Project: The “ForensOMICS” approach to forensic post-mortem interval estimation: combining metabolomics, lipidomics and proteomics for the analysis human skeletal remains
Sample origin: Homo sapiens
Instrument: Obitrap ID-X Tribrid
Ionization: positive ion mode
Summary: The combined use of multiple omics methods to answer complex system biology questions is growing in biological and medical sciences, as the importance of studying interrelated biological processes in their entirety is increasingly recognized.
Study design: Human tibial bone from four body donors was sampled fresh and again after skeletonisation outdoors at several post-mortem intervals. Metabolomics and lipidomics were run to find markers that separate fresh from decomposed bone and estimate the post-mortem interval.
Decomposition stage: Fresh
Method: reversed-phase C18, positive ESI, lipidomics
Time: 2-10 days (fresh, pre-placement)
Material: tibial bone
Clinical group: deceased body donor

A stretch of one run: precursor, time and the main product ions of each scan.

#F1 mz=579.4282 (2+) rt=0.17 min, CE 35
(117.0912,13%)
(133.0861,100%)
(155.0990,10%)
(173.4551,35%)
(173.4644,39%)
(175.0970,9%)
(177.1124,40%)
(221.1392,18%)
(265.1649,9%)
(313.3110,15%)
(628.0724,9%)
(740.4688,17%)
(784.4873,10%)
(1092.5265,8%)

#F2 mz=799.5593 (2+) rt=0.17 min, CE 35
(133.0861,100%)
(173.4553,56%)
(173.4650,46%)
(175.0966,12%)
(177.1125,57%)
(199.1253,10%)
(221.1385,31%)
(283.1763,12%)
(309.1924,11%)
(385.9139,10%)
(514.9484,10%)
(799.5590,14%)
(1185.8547,10%)
(1463.7997,11%)

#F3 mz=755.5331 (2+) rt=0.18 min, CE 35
(133.0860,100%)
(173.4574,89%)
(175.0965,11%)
(177.1125,55%)
(199.1261,10%)
(221.1392,17%)
(243.1519,10%)
(313.3106,25%)
(341.4739,10%)
(357.3377,14%)
(889.2402,11%)
(1052.7758,11%)
(1053.7689,12%)
(1098.7916,10%)

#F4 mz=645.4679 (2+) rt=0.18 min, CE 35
(133.0860,100%)
(134.0896,16%)
(147.3384,11%)
(147.3475,12%)
(147.3579,25%)
(147.3675,12%)
(173.4582,46%)
(177.1124,35%)
(199.1254,17%)
(221.1383,16%)
(283.1750,12%)
(353.2185,10%)
(740.4655,12%)
(1053.7761,12%)

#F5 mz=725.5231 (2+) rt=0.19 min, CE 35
(131.0703,11%)
(133.0860,100%)
(155.0990,11%)
(173.4626,63%)
(177.1124,51%)
(199.1257,17%)
(221.1386,32%)
(265.1657,11%)
(283.1764,11%)
(341.3423,20%)
(385.3698,15%)
(725.5195,12%)
(873.5430,11%)
(1004.6177,14%)

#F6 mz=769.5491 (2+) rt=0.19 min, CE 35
(131.0704,9%)
(133.0860,100%)
(173.4570,55%)
(173.4666,14%)
(175.0967,10%)
(177.1124,56%)
(221.1387,18%)
(243.1517,14%)
(341.3427,10%)
(353.2172,9%)
(761.5370,10%)
(769.5469,12%)
(1300.9265,9%)
(1344.9569,9%)

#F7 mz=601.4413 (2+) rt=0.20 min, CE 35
(117.0911,19%)
(133.0860,100%)
(134.0894,15%)
(173.4575,61%)
(177.1123,43%)
(199.1258,10%)
(221.1389,20%)
(221.6408,12%)
(283.1762,10%)
(313.3105,12%)
(417.2617,11%)
(593.4260,10%)
(768.4708,10%)
(829.5165,9%)

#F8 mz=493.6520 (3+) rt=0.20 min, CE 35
(129.2652,6%)
(133.0860,29%)
(173.4600,100%)
(177.1127,19%)
(209.0170,8%)
(220.9358,10%)
(288.9230,10%)
(577.9479,9%)
(1130.7976,8%)
(1248.1759,10%)
(1300.1544,9%)

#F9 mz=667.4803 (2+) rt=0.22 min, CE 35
(118.3923,5%)
(119.5315,5%)
(131.0705,5%)
(133.0860,42%)
(134.0895,9%)
(168.1706,6%)
(173.4605,100%)
(177.1123,17%)
(190.4141,6%)
(198.2737,6%)
(221.1387,10%)
(277.7520,9%)
(608.7597,9%)
(1098.8096,12%)

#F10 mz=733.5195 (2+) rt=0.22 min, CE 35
(126.9250,8%)
(133.0860,50%)
(134.0889,10%)
(135.5347,8%)
(137.0753,8%)
(173.4576,100%)
(177.1122,22%)
(182.4195,8%)
(199.4471,9%)
(221.1384,9%)
(224.5819,8%)
(817.8989,10%)
(1190.0026,12%)
(1313.0631,11%)

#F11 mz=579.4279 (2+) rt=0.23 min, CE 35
(117.0910,10%)
(133.0860,100%)
(134.0897,14%)
(173.4543,24%)
(173.4638,42%)
(177.1124,38%)
(199.1258,12%)
(221.1387,18%)
(221.6403,14%)
(283.1763,12%)
(313.3113,10%)
(571.4140,8%)
(740.4688,8%)
(877.6686,9%)

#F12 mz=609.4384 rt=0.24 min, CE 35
(89.0598,100%)
(133.0861,95%)
(151.1306,46%)
(219.0459,53%)
(246.8851,48%)
(292.1113,54%)
(444.5208,50%)
(490.3089,50%)
(515.3955,52%)
(529.8364,55%)
(578.4839,61%)

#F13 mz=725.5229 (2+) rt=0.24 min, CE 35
(133.0860,67%)
(134.0894,16%)
(173.4591,100%)
(177.1124,36%)
(178.1159,8%)
(221.1388,15%)
(222.1414,10%)
(259.5559,10%)
(341.3423,11%)
(558.3536,9%)
(727.0272,16%)
(847.7366,9%)
(1257.9030,9%)
(1259.9126,8%)

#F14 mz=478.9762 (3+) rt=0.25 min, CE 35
(133.0860,48%)
(143.8044,11%)
(173.4576,100%)
(173.4659,13%)
(371.2750,16%)
(569.2030,13%)
(596.3683,13%)
(729.7679,12%)
(781.1119,15%)
(817.0312,16%)
(947.0316,13%)
(1058.2523,14%)
(1307.1180,17%)
(1359.7567,14%)

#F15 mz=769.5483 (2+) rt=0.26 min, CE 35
(131.0704,9%)
(133.0860,100%)
(173.4573,71%)
(173.4667,16%)
(177.1124,52%)
(221.1384,26%)
(283.1760,10%)
(341.3423,19%)
(385.3702,10%)
(761.0408,9%)
(761.5364,10%)
(769.5455,18%)
(1136.7031,10%)
(1256.9065,8%)

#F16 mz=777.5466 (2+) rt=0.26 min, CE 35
(131.0702,12%)
(133.0860,100%)
(173.4530,18%)
(173.4628,85%)
(177.1125,44%)
(207.6389,10%)
(221.1388,26%)
(236.8041,10%)
(309.1920,9%)
(313.3110,16%)
(565.5397,10%)
(573.6748,9%)
(592.3592,12%)
(760.5539,9%)

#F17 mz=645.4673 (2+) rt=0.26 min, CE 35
(117.0911,14%)
(133.0861,100%)
(134.0894,12%)
(173.4547,38%)
(173.4643,54%)
(177.1124,48%)
(221.1386,28%)
(283.1748,10%)
(313.3109,14%)
(397.2417,9%)
(637.4557,11%)
(637.9582,9%)
(829.5198,10%)
(1098.8024,9%)

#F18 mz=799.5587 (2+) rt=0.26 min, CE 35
(133.0860,100%)
(173.4620,79%)
(177.1124,41%)
(199.1257,10%)
(221.1389,28%)
(309.1925,10%)
(313.3105,14%)
(341.7773,13%)
(357.3377,9%)
(682.8543,9%)
(791.0449,10%)
(791.5483,17%)
(799.5590,25%)
(1381.9430,9%)

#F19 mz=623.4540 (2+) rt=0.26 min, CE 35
(117.0910,12%)
(133.0860,100%)
(134.0894,15%)
(147.3486,12%)
(147.3587,25%)
(147.3694,14%)
(173.4592,65%)
(176.3490,9%)
(177.1125,51%)
(199.1253,11%)
(221.1393,18%)
(313.3101,14%)
(455.0860,10%)
(485.3440,9%)

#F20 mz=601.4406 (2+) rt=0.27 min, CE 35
(117.0910,13%)
(133.0861,100%)
(149.9863,11%)
(167.4785,10%)
(173.4559,68%)
(173.4654,45%)
(177.1125,40%)
(221.1390,22%)
(239.1479,14%)
(291.8134,11%)
(300.1679,12%)
(327.2647,15%)
(399.4467,12%)
(1009.7315,14%)

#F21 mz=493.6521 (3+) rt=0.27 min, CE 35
(133.0861,38%)
(151.3646,7%)
(172.3029,9%)
(173.4581,100%)
(177.1122,21%)
(221.1388,15%)
(240.2400,8%)
(295.6223,8%)
(444.2512,8%)
(798.7512,10%)
(867.2323,10%)
(1264.8745,9%)
(1298.1995,10%)
(1407.1486,10%)

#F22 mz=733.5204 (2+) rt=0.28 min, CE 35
(133.0860,100%)
(134.0892,10%)
(173.4561,72%)
(173.4658,35%)
(177.1124,42%)
(178.1158,13%)
(221.1386,17%)
(243.6540,9%)
(283.1763,12%)
(313.3109,19%)
(725.5058,21%)
(1005.6249,11%)
(1077.8770,10%)
(1273.8905,9%)

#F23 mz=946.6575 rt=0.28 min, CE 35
(102.9287,28%)
(113.9712,26%)
(116.0990,31%)
(120.8974,30%)
(121.0340,26%)
(128.0683,33%)
(133.0861,100%)
(148.1007,40%)
(157.8737,35%)
(177.1127,51%)
(581.5734,58%)
(714.0665,53%)

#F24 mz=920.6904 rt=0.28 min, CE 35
(104.0623,41%)
(132.1526,51%)
(133.0861,61%)
(156.8467,62%)
(382.7550,62%)
(514.8291,100%)
(526.0082,80%)
(532.8961,71%)
(537.7686,81%)
(703.7708,83%)

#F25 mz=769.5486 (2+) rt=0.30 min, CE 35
(133.0860,100%)
(173.4557,43%)
(173.4652,28%)
(177.1125,49%)
(199.1259,10%)
(221.1387,28%)
(229.6519,8%)
(283.1761,11%)
(341.3421,17%)
(385.3699,14%)
(769.5460,26%)
(1136.6945,10%)
(1256.9026,9%)
(1301.9312,12%)

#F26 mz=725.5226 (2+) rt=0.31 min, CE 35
(131.0704,10%)
(133.0860,100%)
(134.0892,9%)
(173.4590,73%)
(177.1124,48%)
(221.1388,22%)
(243.1520,10%)
(341.3428,11%)
(353.2180,10%)
(717.5080,14%)
(961.6065,11%)
(1005.6249,8%)
(1081.7954,8%)
(1125.8228,9%)

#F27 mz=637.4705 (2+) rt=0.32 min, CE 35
(133.0860,50%)
(134.0894,22%)
(147.3389,25%)
(147.3491,46%)
(147.3587,67%)
(147.3689,29%)
(147.3785,32%)
(173.4565,100%)
(173.4659,33%)
(177.1133,24%)
(256.2051,21%)
(295.3943,22%)
(664.7940,24%)
(1169.5800,21%)

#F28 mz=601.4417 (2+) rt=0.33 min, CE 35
(117.0909,14%)
(133.0860,100%)
(173.4611,96%)
(177.1127,38%)
(178.1158,11%)
(199.1257,11%)
(221.1391,30%)
(264.8153,10%)
(313.3101,15%)
(409.1636,14%)
(446.6160,11%)
(495.3952,11%)
(593.4285,14%)
(734.0736,11%)

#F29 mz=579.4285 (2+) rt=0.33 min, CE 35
(117.0911,11%)
(133.0861,100%)
(173.4613,45%)
(177.1124,54%)
(199.1257,9%)
(221.1387,27%)
(283.1759,13%)
(313.3106,11%)
(357.3381,9%)
(450.2770,11%)
(679.4118,9%)
(740.4641,9%)
(784.4899,11%)
(964.7156,10%)

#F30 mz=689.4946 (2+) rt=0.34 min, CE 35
(133.0861,59%)
(134.0895,11%)
(173.4582,100%)
(173.4668,14%)
(177.1126,28%)
(199.6267,10%)
(221.1389,12%)
(280.7132,8%)
(291.0133,8%)
(296.1057,8%)
(380.6805,9%)
(452.7079,9%)
(558.6696,8%)
(690.9982,15%)

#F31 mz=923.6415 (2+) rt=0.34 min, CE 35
(149.1073,8%)
(173.4570,100%)
(173.4660,20%)
(177.1122,19%)
(211.0780,8%)
(221.1383,11%)
(315.4672,9%)
(337.1450,10%)
(816.7682,11%)
(1269.0790,11%)

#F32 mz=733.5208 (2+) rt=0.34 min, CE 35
(133.0861,49%)
(134.0892,11%)
(166.4813,7%)
(173.4613,100%)
(177.1126,25%)
(221.1387,22%)
(287.4494,9%)
(350.2722,8%)
(354.1542,9%)
(354.3553,9%)
(678.1000,11%)
(827.8840,10%)
(992.8763,11%)
(1098.8015,9%)

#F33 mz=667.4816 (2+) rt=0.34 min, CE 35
(133.0861,96%)
(134.0892,20%)
(147.3544,44%)
(147.3639,34%)
(173.4572,100%)
(177.1123,53%)
(221.1381,26%)
(358.3163,19%)
(415.1970,17%)
(468.3518,19%)
(545.4076,22%)
(669.4204,34%)
(678.9911,17%)
(903.5808,19%)

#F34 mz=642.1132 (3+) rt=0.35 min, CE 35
(165.8879,12%)
(173.4602,100%)
(177.1128,23%)
(186.6938,13%)
(191.7289,12%)
(196.4071,12%)
(218.2141,13%)
(221.1392,13%)
(292.8699,12%)
(470.6683,14%)
(532.8106,14%)
(541.2020,14%)
(820.2671,14%)
(1417.6390,16%)

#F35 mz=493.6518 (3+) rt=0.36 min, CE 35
(133.0860,74%)
(152.9287,17%)
(159.2972,16%)
(173.4557,100%)
(173.4646,72%)
(177.1123,53%)
(193.5193,17%)
(221.1384,28%)
(245.2765,20%)
(310.2039,18%)
(732.3895,21%)
(1148.7190,26%)

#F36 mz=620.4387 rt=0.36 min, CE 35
(86.9752,9%)
(89.0597,27%)
(133.0862,27%)
(134.0561,9%)
(227.2014,8%)
(233.1898,11%)
(242.9649,9%)
(277.2166,27%)
(321.2416,8%)
(321.6906,8%)
(491.2893,11%)
(567.0713,9%)
(603.4109,25%)
(620.4426,100%)

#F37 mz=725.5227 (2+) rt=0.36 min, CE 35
(133.0860,100%)
(173.4583,68%)
(175.0969,11%)
(177.1123,52%)
(199.1254,15%)
(221.1386,29%)
(229.6518,14%)
(341.3421,20%)
(385.3689,10%)
(717.0052,12%)
(717.5089,10%)
(725.5225,14%)
(1081.8055,9%)
(1168.8497,9%)

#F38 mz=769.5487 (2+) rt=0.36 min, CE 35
(133.0860,100%)
(173.4543,26%)
(173.4642,44%)
(177.1123,40%)
(199.1254,10%)
(221.1389,25%)
(341.3425,18%)
(353.2185,10%)
(385.3699,10%)
(761.0344,10%)
(761.5363,15%)
(769.5464,26%)
(1124.8215,8%)
(1168.8512,10%)

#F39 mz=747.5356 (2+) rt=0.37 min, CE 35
(133.0860,100%)
(173.4528,17%)
(173.4621,85%)
(177.1124,44%)
(221.1386,22%)
(265.1656,10%)
(341.3425,13%)
(722.2000,10%)
(730.5428,17%)
(1080.8043,11%)
(1130.9781,10%)
(1330.9989,10%)
(1453.2258,11%)
(1466.3359,11%)

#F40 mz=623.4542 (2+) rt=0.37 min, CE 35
(133.0859,100%)
(161.8181,12%)
(173.4547,53%)
(173.4639,86%)
(177.1122,52%)
(207.6379,13%)
(221.1388,26%)
(230.9156,11%)
(257.1507,12%)
(313.3101,17%)
(318.1870,14%)
(382.3118,14%)
(397.2448,16%)
(1117.4058,13%)

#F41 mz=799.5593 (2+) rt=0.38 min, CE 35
(133.0861,72%)
(173.4570,100%)
(173.4664,29%)
(177.1124,39%)
(199.1259,12%)
(221.1392,13%)
(313.3109,15%)
(426.6972,11%)
(704.3062,12%)
(797.2157,10%)
(799.5585,32%)
(904.3075,12%)
(1069.4268,11%)
(1140.8141,10%)

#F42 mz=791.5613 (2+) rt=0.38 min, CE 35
(133.0861,58%)
(173.4598,100%)
(177.1125,26%)
(199.1257,11%)
(221.1392,12%)
(251.3469,8%)
(273.5051,8%)
(295.5675,9%)
(475.5716,8%)
(497.8117,10%)
(793.0620,11%)
(793.5608,33%)
(1068.1887,9%)
(1568.3250,11%)

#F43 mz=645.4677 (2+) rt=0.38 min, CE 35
(117.0911,9%)
(133.0860,46%)
(155.1187,8%)
(173.4614,100%)
(177.1124,27%)
(221.1387,7%)
(229.6529,7%)
(317.2594,8%)
(371.5632,8%)
(554.1821,7%)
(585.2514,8%)
(692.2590,8%)
(941.9841,7%)
(1212.0815,8%)

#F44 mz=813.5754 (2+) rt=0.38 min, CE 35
(147.3371,26%)
(147.3463,30%)
(147.3560,62%)
(147.3656,32%)
(173.4561,100%)
(173.4657,49%)
(177.1126,24%)
(221.1390,29%)
(341.3428,32%)
(425.8124,24%)
(445.7868,26%)
(1258.9233,25%)
(1302.9377,30%)
(1420.6880,26%)

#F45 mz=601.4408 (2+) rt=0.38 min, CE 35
(133.0860,65%)
(134.0894,10%)
(158.5889,7%)
(173.4598,100%)
(177.1124,44%)
(187.4874,9%)
(193.4671,9%)
(199.6282,8%)
(221.1390,17%)
(269.0677,8%)
(277.8054,10%)
(297.8425,8%)
(651.9026,12%)
(890.0134,10%)

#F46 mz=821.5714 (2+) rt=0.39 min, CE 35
(173.4547,66%)
(173.4641,100%)
(177.1124,32%)
(210.4934,12%)
(219.1197,12%)
(255.6531,13%)
(291.1192,12%)
(310.1358,13%)
(313.3129,16%)
(416.6541,13%)
(498.6360,12%)
(515.3472,14%)
(529.7784,12%)
(544.4333,14%)

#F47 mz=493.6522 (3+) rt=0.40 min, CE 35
(133.0861,48%)
(137.0077,8%)
(173.4610,100%)
(173.8939,10%)
(177.1125,21%)
(251.1591,10%)
(254.8466,11%)
(280.3623,10%)
(701.6425,10%)
(1034.0046,13%)

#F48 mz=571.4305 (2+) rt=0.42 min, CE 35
(133.0861,56%)
(164.9206,12%)
(173.4615,100%)
(177.1122,29%)
(178.1157,12%)
(222.1420,14%)
(232.9081,14%)
(368.8232,24%)
(372.2327,12%)
(390.8164,15%)
(397.7048,10%)
(436.8097,14%)
(555.4388,16%)
(654.4185,11%)

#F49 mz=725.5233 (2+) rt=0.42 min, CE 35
(133.0860,100%)
(173.4563,32%)
(173.4658,13%)
(177.1123,51%)
(221.1387,27%)
(309.1914,8%)
(341.3424,16%)
(385.3688,10%)
(725.5213,18%)
(872.5413,9%)
(960.5986,7%)
(1124.8224,7%)
(1168.8507,8%)
(1257.9058,8%)

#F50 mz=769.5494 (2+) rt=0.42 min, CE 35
(131.0704,9%)
(133.0860,100%)
(173.4609,57%)
(177.1124,43%)
(199.1256,14%)
(221.1387,22%)
(229.6525,8%)
(265.1649,11%)
(341.3420,10%)
(353.2181,9%)
(385.3688,10%)
(769.5464,16%)
(1213.8807,10%)
(1345.9572,9%)

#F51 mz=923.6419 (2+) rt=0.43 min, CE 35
(173.4560,100%)
(173.4655,55%)
(177.1125,24%)
(278.3530,15%)
(291.8128,15%)
(310.8738,14%)
(444.9289,14%)
(599.8443,18%)
(845.3548,15%)
(1195.0048,17%)
(1257.8953,16%)
(1530.0137,15%)
(1553.7072,18%)
(1689.6178,15%)

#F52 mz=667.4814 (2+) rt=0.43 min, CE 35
(133.0860,100%)
(134.0898,12%)
(173.4578,77%)
(173.4671,11%)
(177.1124,52%)
(178.1158,12%)
(221.1388,34%)
(265.1657,13%)
(283.1753,13%)
(313.3116,12%)
(357.3374,13%)
(829.5187,12%)
(873.5411,11%)
(1053.7692,11%)

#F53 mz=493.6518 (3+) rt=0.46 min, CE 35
(133.0861,95%)
(173.4552,94%)
(173.4649,100%)
(177.1123,49%)
(221.1389,34%)
(231.2115,23%)
(304.8043,27%)
(386.5496,23%)
(425.4899,24%)
(426.1242,27%)
(502.8054,25%)
(745.4140,27%)
(774.9967,28%)
(1379.4270,27%)

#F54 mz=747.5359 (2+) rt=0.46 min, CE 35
(133.0860,100%)
(134.0897,19%)
(173.4541,23%)
(173.4634,63%)
(177.1124,42%)
(199.1261,13%)
(221.1387,13%)
(251.6646,12%)
(740.0273,17%)
(749.0366,15%)
(1005.6141,13%)
(1125.8450,13%)
(1177.4286,12%)
(1258.9105,15%)

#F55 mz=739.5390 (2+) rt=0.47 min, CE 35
(133.0861,36%)
(173.4579,100%)
(175.0977,11%)
(235.8566,11%)
(318.2246,10%)
(372.0190,12%)
(378.6948,10%)
(393.7948,12%)
(410.8672,10%)
(718.1475,12%)
(752.5324,11%)
(826.2224,11%)
(1433.0118,17%)
(1434.0017,30%)

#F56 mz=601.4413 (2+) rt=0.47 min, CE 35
(133.0860,100%)
(147.3463,24%)
(147.3573,52%)
(147.3660,22%)
(173.4565,80%)
(173.4658,32%)
(177.1124,76%)
(223.3989,20%)
(302.9040,21%)
(416.2597,29%)
(487.0579,20%)
(655.2506,22%)
(820.5159,21%)
(984.5292,25%)

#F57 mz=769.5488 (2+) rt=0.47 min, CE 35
(131.0705,11%)
(133.0861,100%)
(173.4572,50%)
(173.4668,12%)
(177.1124,53%)
(199.1256,11%)
(221.1389,20%)
(229.6518,12%)
(283.1758,11%)
(341.3425,17%)
(353.2189,11%)
(385.3691,14%)
(761.5349,15%)
(769.5492,25%)

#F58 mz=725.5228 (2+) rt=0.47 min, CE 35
(133.0860,100%)
(134.0895,8%)
(173.4614,60%)
(177.1125,43%)
(178.1158,10%)
(221.1385,24%)
(283.1761,11%)
(341.3429,9%)
(342.3463,8%)
(385.3674,11%)
(386.3720,8%)
(717.5102,9%)
(1169.8558,8%)
(1213.8881,10%)

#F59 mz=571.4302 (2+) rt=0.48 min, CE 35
(133.0861,95%)
(147.3424,23%)
(147.3528,34%)
(147.3635,34%)
(147.3727,20%)
(164.9212,19%)
(173.4588,100%)
(177.1125,34%)
(221.1385,19%)
(232.9086,29%)
(368.8236,27%)
(371.2292,20%)
(373.2348,17%)
(555.4394,43%)

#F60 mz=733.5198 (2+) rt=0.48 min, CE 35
(133.0861,40%)
(134.0899,7%)
(173.4587,100%)
(177.1122,17%)
(185.6861,6%)
(221.1382,8%)
(251.2401,6%)
(531.2283,7%)
(542.4041,6%)
(717.5199,6%)
(726.0089,7%)
(906.2425,7%)
(980.7769,7%)
(994.8843,6%)

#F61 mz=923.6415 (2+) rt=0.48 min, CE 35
(166.6004,7%)
(173.4525,15%)
(173.4621,100%)
(177.1128,10%)
(283.1767,8%)
(377.6657,7%)
(435.5202,7%)
(441.1964,8%)
(442.5434,8%)
(486.7780,7%)
(619.8706,7%)
(915.6370,10%)
(1057.7355,7%)
(1516.3898,8%)

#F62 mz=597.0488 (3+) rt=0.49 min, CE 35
(168.7717,11%)
(173.4607,100%)
(177.1122,28%)
(221.1394,17%)
(270.0818,10%)
(340.7038,11%)
(381.4718,10%)
(466.6906,10%)
(587.9341,11%)
(606.7896,11%)
(758.1885,12%)
(877.6257,10%)
(926.3293,14%)
(1037.8551,14%)

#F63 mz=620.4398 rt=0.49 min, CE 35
(83.0521,8%)
(89.0597,27%)
(133.0860,28%)
(135.9121,8%)
(137.0760,9%)
(233.1911,16%)
(255.2692,8%)
(277.2171,23%)
(320.1502,8%)
(505.8327,8%)
(603.4111,25%)
(620.4426,100%)

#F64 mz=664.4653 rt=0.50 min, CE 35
(87.0440,9%)
(89.0597,27%)
(133.0861,26%)
(165.0916,10%)
(232.1066,8%)
(233.1904,14%)
(277.2163,19%)
(342.8373,9%)
(496.2704,26%)
(521.8816,10%)
(552.3309,17%)
(608.3970,14%)
(647.4379,21%)
(664.4681,100%)

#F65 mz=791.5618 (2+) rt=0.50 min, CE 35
(133.0861,100%)
(173.4562,54%)
(173.4656,25%)
(175.0968,10%)
(177.1125,33%)
(221.1388,24%)
(341.3419,16%)
(385.3699,11%)
(752.6631,8%)
(774.5659,11%)
(898.2623,9%)
(1048.6547,9%)
(1130.5646,9%)
(1325.1802,9%)

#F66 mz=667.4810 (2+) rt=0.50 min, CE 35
(133.0861,100%)
(173.4545,26%)
(173.4637,55%)
(177.1125,45%)
(199.1257,12%)
(221.1389,31%)
(283.1774,8%)
(313.3106,18%)
(357.3368,8%)
(828.5192,9%)
(916.5737,10%)
(1008.7434,9%)
(1052.7640,12%)
(1312.8850,8%)

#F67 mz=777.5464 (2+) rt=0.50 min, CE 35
(131.0704,8%)
(133.0860,100%)
(134.0895,11%)
(173.4625,55%)
(175.0967,9%)
(177.1123,50%)
(199.1257,10%)
(221.1387,18%)
(313.3108,10%)
(353.2190,11%)
(760.5547,11%)
(916.5724,9%)
(1136.6978,8%)
(1317.9276,10%)

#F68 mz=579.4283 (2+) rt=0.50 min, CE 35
(117.0911,16%)
(133.0860,100%)
(173.4552,50%)
(173.4648,49%)
(177.1124,60%)
(199.1255,19%)
(221.1387,48%)
(243.1517,15%)
(309.1912,12%)
(313.3111,17%)
(357.3366,11%)
(696.4431,12%)
(723.4417,13%)
(920.6908,14%)

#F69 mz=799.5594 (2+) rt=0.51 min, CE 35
(133.0860,100%)
(147.3508,18%)
(147.3608,20%)
(173.4558,36%)
(173.4652,24%)
(175.0968,12%)
(177.1124,57%)
(221.1386,25%)
(283.1758,14%)
(313.3109,18%)
(357.3367,17%)
(791.5524,12%)
(799.5587,41%)
(1184.8527,14%)

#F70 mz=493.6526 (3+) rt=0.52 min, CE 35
(133.0860,43%)
(147.3451,22%)
(147.3554,41%)
(147.3653,19%)
(147.3755,17%)
(173.4609,100%)
(177.1123,47%)
(221.1389,16%)
(268.3863,16%)
(269.8435,15%)
(288.9221,15%)
(547.9871,15%)
(564.6092,14%)
(633.9479,14%)

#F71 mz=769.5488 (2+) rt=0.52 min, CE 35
(133.0860,93%)
(173.4600,100%)
(177.1125,41%)
(221.1392,25%)
(265.1652,13%)
(267.2270,10%)
(283.1765,11%)
(341.3433,16%)
(769.5451,22%)
(1004.6257,16%)
(1073.9622,10%)
(1077.3185,12%)
(1163.9984,11%)
(1256.9045,12%)

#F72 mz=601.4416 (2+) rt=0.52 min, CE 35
(133.0860,89%)
(134.0892,17%)
(173.4585,100%)
(177.1124,33%)
(221.1388,15%)
(295.4543,10%)
(313.3110,13%)
(331.4328,11%)
(362.7448,11%)
(416.3890,10%)
(535.8513,11%)
(739.5154,11%)
(785.1423,11%)
(937.4607,14%)

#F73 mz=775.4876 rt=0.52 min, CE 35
(89.0597,74%)
(133.0860,100%)
(177.1121,48%)
(206.2343,29%)
(222.2372,25%)
(257.8335,29%)
(265.2426,28%)
(313.9005,32%)
(332.3265,30%)
(684.7943,33%)

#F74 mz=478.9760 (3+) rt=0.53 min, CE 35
(133.0860,30%)
(173.4550,91%)
(173.4646,100%)
(176.6031,18%)
(177.1124,48%)
(221.1386,19%)
(288.1919,18%)
(308.2336,17%)
(606.1090,17%)
(720.3048,18%)
(811.9789,17%)
(949.1470,20%)
(1086.5482,19%)
(1327.6664,22%)

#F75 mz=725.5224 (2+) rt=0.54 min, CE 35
(133.0861,60%)
(134.0892,8%)
(173.4600,100%)
(177.1124,27%)
(178.1157,12%)
(221.1395,9%)
(282.9187,9%)
(342.3479,9%)
(386.3703,8%)
(625.5405,9%)
(727.0284,13%)
(840.9406,9%)
(1002.5043,8%)
(1395.8594,8%)

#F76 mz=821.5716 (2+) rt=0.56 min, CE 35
(145.0701,6%)
(173.4599,100%)
(177.1124,10%)
(255.1572,6%)
(426.4326,7%)
(466.1757,7%)
(533.4054,7%)
(619.5126,7%)
(750.4880,7%)
(1043.5414,7%)
(1145.0616,8%)
(1549.6073,7%)

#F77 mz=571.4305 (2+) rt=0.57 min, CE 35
(117.0912,13%)
(133.0860,69%)
(134.0895,25%)
(164.9210,20%)
(173.4583,100%)
(177.1123,40%)
(221.1395,14%)
(232.9085,29%)
(300.8962,18%)
(368.8248,31%)
(371.2297,14%)
(436.8120,18%)
(555.4363,31%)
(1114.5859,13%)

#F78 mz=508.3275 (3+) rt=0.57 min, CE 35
(133.0861,74%)
(147.3381,16%)
(147.3484,21%)
(147.3579,40%)
(147.3689,20%)
(147.3779,19%)
(173.4584,100%)
(173.4672,24%)
(177.1120,36%)
(199.1259,16%)
(221.1390,26%)
(234.5298,16%)
(491.4334,30%)
(1275.3396,16%)

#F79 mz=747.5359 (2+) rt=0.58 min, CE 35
(133.0860,77%)
(173.4558,100%)
(173.4653,65%)
(177.1125,34%)
(184.4223,11%)
(221.1393,15%)
(283.1754,11%)
(298.2439,12%)
(299.0348,11%)
(431.8349,12%)
(510.7966,13%)
(691.8517,13%)
(855.5120,14%)
(1477.9432,14%)

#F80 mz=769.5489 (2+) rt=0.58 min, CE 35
(133.0860,70%)
(159.3265,9%)
(173.4562,100%)
(173.4657,42%)
(177.1123,36%)
(189.8460,10%)
(196.9578,10%)
(199.1248,12%)
(221.1391,10%)
(261.6534,11%)
(310.3351,12%)
(317.4007,11%)
(364.2138,11%)
(769.5505,19%)

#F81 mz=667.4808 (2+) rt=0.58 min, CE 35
(133.0860,94%)
(173.4566,100%)
(173.4659,34%)
(177.1123,40%)
(221.1383,15%)
(223.0836,12%)
(309.1926,12%)
(313.3113,18%)
(398.3712,14%)
(488.1031,14%)
(732.7549,13%)
(991.5688,13%)
(1130.5209,12%)
(1243.7657,13%)

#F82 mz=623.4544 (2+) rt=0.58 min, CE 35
(117.0910,15%)
(133.0860,100%)
(173.4529,16%)
(173.4623,72%)
(177.1124,40%)
(199.1248,13%)
(221.1391,20%)
(353.2192,12%)
(357.3378,11%)
(614.9408,11%)
(615.4420,11%)
(723.4324,10%)
(899.5386,11%)
(920.6917,11%)

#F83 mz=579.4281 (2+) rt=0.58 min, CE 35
(117.0910,12%)
(133.0861,100%)
(155.0990,11%)
(173.4585,96%)
(177.1123,48%)
(199.1256,12%)
(221.1385,15%)
(283.1755,13%)
(313.3118,11%)
(591.3629,12%)
(608.3924,13%)
(727.5539,11%)
(740.4592,11%)
(811.4922,11%)

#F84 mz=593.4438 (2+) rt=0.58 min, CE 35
(117.0910,15%)
(133.0860,100%)
(134.0892,10%)
(147.3564,13%)
(147.3662,7%)
(173.4581,26%)
(177.1124,50%)
(199.1259,12%)
(221.1387,24%)
(341.3424,7%)
(385.3678,7%)
(450.7781,9%)
(724.4446,11%)
(741.4715,7%)

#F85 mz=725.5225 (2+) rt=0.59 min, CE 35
(133.0860,100%)
(173.4558,82%)
(173.4652,46%)
(177.1123,54%)
(199.1258,30%)
(221.1390,34%)
(341.3409,26%)
(426.3615,15%)
(503.3463,15%)
(508.8655,15%)
(519.5140,18%)
(670.9399,15%)
(688.8011,15%)
(828.5137,27%)

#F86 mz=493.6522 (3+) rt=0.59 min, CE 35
(133.0861,55%)
(173.4602,100%)
(177.1124,22%)
(209.1220,11%)
(221.1388,14%)
(288.9249,11%)
(337.6648,11%)
(398.7222,11%)
(407.7412,14%)
(538.6008,11%)
(689.9874,11%)
(731.5716,13%)
(1098.3129,12%)
(1389.3832,13%)

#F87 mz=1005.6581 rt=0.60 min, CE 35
(98.8785,42%)
(138.9127,62%)
(162.8508,70%)
(184.7775,62%)
(212.0980,68%)
(265.0726,78%)
(314.7365,86%)
(375.9327,75%)
(408.3248,77%)
(432.3233,100%)
(520.3932,81%)

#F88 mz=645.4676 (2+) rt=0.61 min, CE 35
(117.0910,12%)
(133.0860,55%)
(173.4615,100%)
(177.1126,27%)
(203.7823,9%)
(221.1387,11%)
(268.5096,10%)
(279.2477,10%)
(361.6539,10%)
(370.9795,10%)
(479.4869,11%)
(515.6837,12%)
(520.9810,10%)
(1223.5502,13%)

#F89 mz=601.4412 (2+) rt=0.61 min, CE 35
(133.0861,66%)
(134.0894,12%)
(173.4574,100%)
(177.1123,49%)
(221.1387,15%)
(234.5529,12%)
(243.6527,13%)
(283.1767,16%)
(326.3123,12%)
(371.2303,11%)
(395.6611,12%)
(448.2593,15%)
(608.0374,11%)
(876.6614,14%)

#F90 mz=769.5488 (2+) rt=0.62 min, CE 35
(133.0861,56%)
(173.4536,28%)
(173.4631,100%)
(177.1123,31%)
(207.6387,10%)
(221.1382,18%)
(341.3430,9%)
(347.0021,9%)
(364.3825,9%)
(417.8885,10%)
(417.9212,8%)
(424.0338,10%)
(761.0359,10%)
(883.3666,9%)

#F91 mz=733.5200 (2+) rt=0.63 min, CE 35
(133.0861,100%)
(134.0896,19%)
(147.3453,20%)
(147.3553,44%)
(147.3649,30%)
(147.3750,24%)
(173.4544,44%)
(173.4640,62%)
(177.1124,55%)
(269.4058,16%)
(276.7295,16%)
(313.3114,16%)
(955.7458,17%)
(1111.3367,17%)
